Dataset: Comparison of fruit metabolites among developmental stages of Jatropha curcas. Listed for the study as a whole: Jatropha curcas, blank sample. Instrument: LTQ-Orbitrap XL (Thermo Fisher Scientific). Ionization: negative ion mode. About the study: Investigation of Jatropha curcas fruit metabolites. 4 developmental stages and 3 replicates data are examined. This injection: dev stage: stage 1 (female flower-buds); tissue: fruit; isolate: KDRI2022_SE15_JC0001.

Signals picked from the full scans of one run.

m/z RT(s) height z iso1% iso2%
466.027 1209 1.2e6 2 36 -
484.038 1209 8.5e5 2 37 -
207.059 1209 5.7e5 - - -
641.051 1209 4.1e5 2 70 -
425.072 1209 4.1e5 - - -
697.210 1209 2.8e5 - - -
864.188 1209 2.7e5 2 114 -
1005.060 1209 1.9e5 1 53 -
969.585 1209 1.4e5 - - -
933.061 1211 8.4e5 1 41 16
534.211 1211 5.4e5 - - -
539.212 1211 5.3e5 1 33 -
801.078 1211 4.1e5 1 40 13
351.129 1211 2.8e5 - - -
585.217 1211 2.3e5 - - -
1136.077 1211 2.1e5 - - -
960.078 1211 1.6e5 2 81 -
1318.192 1211 1.5e5 1 56 -
1053.086 1211 1.4e5 2 132 -
1137.088 1213 8.0e5 1 57 21
568.041 1213 3.5e5 2 42 -
720.659 1213 2.5e5 2 45 -
789.114 1215 1.0e6 2 63 -
780.109 1215 5.3e5 2 68 -
1220.300 1215 2.6e5 - - -
621.202 1215 1.6e5 - - -
669.166 1217 1.1e6 1 32 -
645.121 1217 6.4e5 1 27 34
858.111 1217 5.9e5 2 73 -
958.254 1217 5.4e5 1 52 -
577.134 1217 4.8e5 1 34 -
715.171 1217 4.6e5 1 22 -
829.114 1217 2.7e5 1 51 -
873.116 1217 2.0e5 2 77 -
497.259 1217 1.8e5 - - -
1172.693 1217 1.6e5 - - -
867.117 1218 5.6e5 2 87 -
735.155 1218 3.0e5 - - -
461.165 1220 8.8e5 1 23 -
1038.081 1220 3.1e5 2 85 -
